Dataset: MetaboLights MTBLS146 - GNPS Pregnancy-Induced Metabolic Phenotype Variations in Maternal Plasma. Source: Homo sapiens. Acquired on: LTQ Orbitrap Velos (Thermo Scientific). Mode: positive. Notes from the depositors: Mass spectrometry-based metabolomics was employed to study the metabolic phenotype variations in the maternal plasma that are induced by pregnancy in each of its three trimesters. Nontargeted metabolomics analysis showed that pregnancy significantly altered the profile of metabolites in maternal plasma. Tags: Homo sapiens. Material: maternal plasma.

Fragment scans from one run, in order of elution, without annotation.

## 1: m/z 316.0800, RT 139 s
[136.1518,17]
[138.1602,35]
[154.1295,24]
[156.1184,16]
[163.1858,10]
[168.1060,9]
[181.2079,13]
[183.0417,19]
[195.1088,21]
[199.1204,5]
[207.1394,9]
[211.1262,35]
[212.1016,5]
[213.1684,10]
[225.1727,18]
[239.1501,100]
[240.1491,10]
[253.1864,35]
[255.1916,8]
[256.2444,42]
[258.1581,37]
[271.1284,35]

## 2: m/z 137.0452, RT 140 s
[56.9970,11]
[69.0598,11]
[77.0013,9]
[94.1236,8]
[95.1299,34]
[107.0908,11]
[110.1058,18]
[114.0857,5]
[119.1297,100]

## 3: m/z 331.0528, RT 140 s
[142.9942,17]
[225.0555,12]
[233.1268,5]
[269.0932,25]
[271.0378,5]
[287.1631,100]
[300.1254,5]
[301.1414,9]

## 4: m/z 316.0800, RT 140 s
[154.1412,24]
[156.1524,17]
[163.2084,10]
[168.1182,8]
[181.2034,13]
[183.1150,16]
[195.1537,19]
[199.2129,5]
[207.1731,8]
[211.1592,33]
[213.1744,9]
[225.1940,17]
[239.1666,100]
[240.1489,8]
[253.2327,32]
[255.2563,8]
[256.3204,45]
[258.1702,28]
[271.1898,35]
[297.1746,4]

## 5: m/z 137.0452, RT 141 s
[81.1730,20]
[82.0048,7]
[86.2611,12]
[90.2206,27]
[91.1884,36]
[92.0604,11]
[93.2245,4]
[94.2004,35]
[95.0600,25]
[109.2268,57]
[110.3642,16]
[119.1766,100]
[120.2705,14]

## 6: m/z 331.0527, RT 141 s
[143.0239,16]
[225.0433,13]
[243.1594,6]
[269.1431,26]
[271.1487,7]
[287.1325,100]
[300.1935,7]
[301.2003,10]
[313.3176,7]

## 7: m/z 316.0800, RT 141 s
[136.1586,18]
[138.1618,35]
[154.1151,24]
[156.1155,18]
[163.2112,9]
[168.1281,8]
[183.0842,14]
[195.1333,18]
[199.0670,5]
[207.1520,8]
[211.1447,27]
[212.1300,4]
[213.1532,9]
[225.1497,15]
[239.1371,100]
[240.1396,9]
[253.1982,33]
[255.2126,9]
[258.1579,31]
[271.1437,32]

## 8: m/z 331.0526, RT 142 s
[142.9711,16]
[225.0404,8]
[269.0499,25]
[271.1784,5]
[287.1180,100]
[301.2555,8]
[313.3352,7]

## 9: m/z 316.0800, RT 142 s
[136.1551,18]
[138.1492,33]
[154.1065,26]
[156.0852,16]
[163.1540,9]
[166.1666,5]
[168.0845,8]
[183.1049,11]
[195.0877,20]
[199.0468,5]
[207.1225,9]
[211.0947,32]
[213.1172,10]
[225.1310,17]
[239.1204,100]
[240.1125,10]
[253.1534,33]
[255.1990,9]
[256.2580,42]
[258.1328,31]
[271.1121,34]

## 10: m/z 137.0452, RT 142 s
[71.2715,9]
[81.1199,9]
[91.3110,12]
[93.1068,8]
[94.0845,14]
[95.1685,14]
[105.2499,10]
[108.1962,7]
[109.1994,100]
[110.1680,22]
[115.1811,13]
[119.1572,91]
[120.1679,19]

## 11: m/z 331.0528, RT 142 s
[142.9347,17]
[225.1720,14]
[233.1620,5]
[269.1739,22]
[270.9906,5]
[287.1363,100]
[300.2169,5]
[301.1816,7]
[313.3146,4]

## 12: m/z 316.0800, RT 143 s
[136.1769,16]
[138.1515,30]
[154.1263,22]
[156.1463,17]
[163.1778,9]
[168.1120,8]
[183.0878,12]
[195.0885,16]
[199.1263,5]
[207.1196,8]
[211.1205,27]
[212.1054,4]
[213.1246,8]
[225.1617,16]
[239.1361,100]
[240.1587,7]
[253.1844,29]
[255.1794,8]
[258.1309,21]
[271.1636,31]

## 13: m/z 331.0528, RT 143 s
[142.9240,11]
[225.1586,12]
[243.1456,6]
[251.2305,4]
[269.0793,30]
[271.1483,4]
[285.1436,6]
[287.1876,100]
[300.3274,4]
[301.2078,5]

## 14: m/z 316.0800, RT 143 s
[136.1608,16]
[138.1427,35]
[154.1058,21]
[156.1020,18]
[163.1530,8]
[168.1190,8]
[183.0490,17]
[195.0869,19]
[199.0781,5]
[207.0978,9]
[211.0903,31]
[212.0783,4]
[213.1402,9]
[225.1254,17]
[239.1344,100]
[240.1243,8]
[253.1810,33]
[255.2255,9]
[256.2345,41]
[258.1340,30]
[271.1511,34]

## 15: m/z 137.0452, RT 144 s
[67.0937,39]
[79.1074,28]
[90.0783,10]
[92.0342,12]
[94.1183,43]
[110.0634,100]
[119.0912,67]
[120.1157,46]
[122.1599,18]

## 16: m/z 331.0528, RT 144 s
[142.9458,13]
[225.1855,8]
[233.1891,5]
[269.1065,31]
[271.1432,5]
[287.1618,100]
[300.2659,5]
[301.1737,11]
[313.2993,6]

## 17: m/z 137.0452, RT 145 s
[68.0795,31]
[96.1322,20]
[100.1174,100]
[120.0880,61]

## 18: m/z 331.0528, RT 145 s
[142.9485,17]
[225.1368,12]
[269.0799,30]
[271.0978,5]
[287.1466,100]
[300.1363,4]
[301.2131,8]
[313.3363,9]

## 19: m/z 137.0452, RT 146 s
[69.0532,16]
[81.0794,24]
[91.1084,57]
[93.9637,77]
[95.0326,44]
[108.0937,18]
[110.1107,25]
[118.0614,13]
[119.1450,100]
[120.1222,28]

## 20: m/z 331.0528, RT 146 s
[142.9552,12]
[225.0601,12]
[243.1607,7]
[244.1872,6]
[269.1184,31]
[271.1042,8]
[287.1239,100]
[300.1722,5]
[301.1754,7]
[313.3200,8]

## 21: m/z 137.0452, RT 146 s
[82.0156,7]
[100.1174,24]
[119.1485,100]
[120.0487,32]
[121.1054,5]

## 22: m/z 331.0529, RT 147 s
[142.9693,13]
[225.1765,11]
[233.1293,5]
[243.1424,5]
[269.1344,25]
[271.1406,5]
[287.1617,100]
[300.1737,6]
[301.1217,6]
[313.3557,8]

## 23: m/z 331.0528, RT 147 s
[142.9473,16]
[225.1183,9]
[243.1375,6]
[269.0597,25]
[271.1466,6]
[287.1010,100]
[300.0427,6]
[301.1612,8]
[313.3009,7]

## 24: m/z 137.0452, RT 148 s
[67.0235,13]
[69.0909,14]
[81.0569,19]
[91.1039,27]
[93.9792,7]
[115.0108,19]
[118.0652,4]
[119.1550,100]
[120.0258,45]

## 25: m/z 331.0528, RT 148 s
[142.9188,18]
[225.0947,13]
[233.2171,5]
[243.1201,7]
[244.1549,8]
[269.1926,25]
[271.1607,6]
[273.2297,4]
[287.1422,100]
[300.2393,4]
[301.1641,8]
[313.2438,10]

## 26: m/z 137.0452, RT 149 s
[56.9179,40]
[67.0387,21]
[91.0907,67]
[93.1042,80]
[94.1016,39]
[95.1012,73]
[105.1395,100]
[110.0514,90]
[121.1556,36]

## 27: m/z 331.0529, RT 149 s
[142.9813,17]
[225.0797,12]
[233.1539,5]
[243.1432,9]
[244.1665,6]
[269.1076,28]
[271.1190,5]
[287.1202,100]
[300.1882,5]
[301.1543,12]
[313.3396,10]

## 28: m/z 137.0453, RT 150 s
[69.1007,11]
[81.0940,11]
[91.1003,21]
[92.0840,10]
[97.0391,5]
[98.9951,5]
[119.0417,100]
[120.1499,31]

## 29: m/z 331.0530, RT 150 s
[142.9528,20]
[225.0690,7]
[243.1401,6]
[244.1047,8]
[269.1144,22]
[271.1602,5]
[285.1176,6]
[287.1080,100]
[300.1320,5]
[301.2213,11]
[313.3379,10]

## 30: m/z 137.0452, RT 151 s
[68.0512,28]
[69.0560,28]
[84.0194,20]
[128.0797,100]

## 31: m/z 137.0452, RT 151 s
[88.9992,6]
[107.0052,14]
[108.0838,6]
[110.1175,18]
[119.0447,100]

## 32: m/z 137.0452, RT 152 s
[57.0685,36]
[66.9370,15]
[71.0787,6]
[90.0881,8]
[96.0299,6]
[110.1434,14]
[119.1436,100]
[120.1552,28]

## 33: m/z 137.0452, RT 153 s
[57.0209,5]
[67.0335,15]
[70.0052,8]
[88.0294,6]
[90.0400,16]
[91.1227,9]
[97.0906,7]
[105.1227,6]
[108.0749,36]
[110.0697,50]
[119.1497,100]

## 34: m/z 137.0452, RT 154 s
[79.0989,6]
[81.0785,8]
[93.0088,18]
[95.0726,17]
[109.0828,100]
[110.1313,9]
[119.1029,47]
[120.1042,25]

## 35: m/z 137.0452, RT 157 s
[57.0848,7]
[91.1232,4]
[93.1255,25]
[109.0950,82]
[119.1566,100]

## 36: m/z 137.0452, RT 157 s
[81.0359,13]
[94.0895,10]
[95.0686,6]
[108.1288,6]
[111.0681,5]
[119.1296,100]
[120.9118,9]
[128.0734,19]

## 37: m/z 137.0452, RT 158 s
[92.1201,16]
[110.1009,100]
[120.0175,87]
[125.1684,47]

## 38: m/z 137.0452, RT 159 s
[81.0006,52]
[94.0899,37]
[110.1272,53]
[119.0892,100]
[120.1127,80]

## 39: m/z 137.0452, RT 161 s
[57.0876,16]
[81.0275,24]
[94.1325,8]
[109.0715,59]
[119.0588,100]
[119.9674,15]
[121.0871,5]

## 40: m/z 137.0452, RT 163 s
[67.2150,5]
[81.2471,72]
[93.2071,19]
[94.2864,4]
[95.2132,6]
[109.2500,28]
[110.1601,17]
[119.1343,100]
[121.0342,7]

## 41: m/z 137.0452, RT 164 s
[89.0740,22]
[93.0957,20]
[94.0707,12]
[95.0889,8]
[108.0994,28]
[110.0683,5]
[115.9882,17]
[119.1482,100]
[119.9726,35]
[121.0492,30]

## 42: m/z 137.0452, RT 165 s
[81.0957,12]
[91.1492,5]
[92.1554,8]
[95.2009,14]
[109.2242,77]
[110.1913,17]
[119.1309,100]

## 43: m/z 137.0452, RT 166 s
[94.1274,69]
[108.0994,42]
[110.1080,19]
[120.1464,100]

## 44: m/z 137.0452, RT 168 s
[57.0998,8]
[79.2149,12]
[93.1518,7]
[95.2015,21]
[109.1028,33]
[110.1495,25]
[119.0582,100]

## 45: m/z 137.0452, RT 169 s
[81.0920,45]
[91.1105,28]
[94.1022,26]
[105.0828,14]
[119.0752,100]
[120.1460,21]
[127.0210,6]

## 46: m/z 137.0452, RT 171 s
[67.0280,5]
[69.1227,6]
[82.1241,30]
[90.1326,5]
[92.1608,9]
[93.1482,20]
[94.1450,43]
[95.1416,30]
[109.2380,67]
[110.2402,29]
[119.0898,100]

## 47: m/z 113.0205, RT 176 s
[67.0999,6]
[83.1069,17]
[85.0328,43]
[86.1079,100]
[96.0624,58]

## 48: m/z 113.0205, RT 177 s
[72.0692,6]
[79.0342,7]
[83.1039,18]
[86.0774,99]
[95.1065,100]
[96.0582,91]
[97.0905,7]

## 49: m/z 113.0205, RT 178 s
[67.0524,18]
[68.0887,17]
[68.9869,14]
[71.0955,43]
[83.1031,13]
[85.1103,52]
[95.1342,100]
[96.0629,60]
[100.0531,10]

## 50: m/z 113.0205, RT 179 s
[57.0720,4]
[67.0758,14]
[68.0933,13]
[69.0068,22]
[71.0340,49]
[83.0570,17]
[86.0403,82]
[95.0429,100]
[96.0938,53]
[100.0673,10]

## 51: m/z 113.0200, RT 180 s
[69.0810,19]
[78.9854,7]
[82.0855,6]
[83.0554,16]
[85.0935,30]
[86.0674,71]
[95.1119,100]
[96.0396,55]
[97.1040,7]

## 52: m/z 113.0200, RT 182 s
[57.0231,13]
[68.0926,15]
[69.0797,19]
[70.0527,13]
[71.0381,52]
[72.0991,8]
[78.9919,12]
[84.0762,5]
[85.0953,49]
[86.1104,100]
[96.1330,77]
[100.0990,9]
[109.0622,5]

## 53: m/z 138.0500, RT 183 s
[94.0425,78]
[109.0970,5]
[110.0490,100]
[119.0661,64]
[120.0733,12]

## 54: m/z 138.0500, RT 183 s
[94.0547,84]
[109.1419,7]
[110.0931,100]
[119.0523,55]
[121.0579,11]

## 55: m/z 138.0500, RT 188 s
[67.0941,9]
[110.0512,100]
[120.1462,16]

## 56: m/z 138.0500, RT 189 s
[94.0635,61]
[110.1433,100]
[119.0979,62]
[120.0515,14]

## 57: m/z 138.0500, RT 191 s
[94.0938,100]
[119.1288,73]
[120.0993,17]

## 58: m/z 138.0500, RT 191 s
[94.0884,56]
[105.0497,4]
[110.0488,100]
[119.0476,40]
[120.0834,7]

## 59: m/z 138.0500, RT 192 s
[81.1076,5]
[94.1071,57]
[110.1356,100]
[119.1093,64]
[120.0861,11]

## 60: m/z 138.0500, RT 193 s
[94.1567,85]
[109.3273,6]
[110.1275,100]
[112.0906,5]
[119.1735,39]
[120.2463,7]

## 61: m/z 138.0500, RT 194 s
[94.1168,100]
[110.0332,96]
[119.1527,64]
[120.1735,23]

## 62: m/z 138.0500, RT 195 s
[94.0923,97]
[109.0431,4]
[110.0591,100]
[119.1021,68]

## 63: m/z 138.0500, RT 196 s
[94.1030,81]
[110.0180,100]
[119.0361,61]
[119.9858,7]
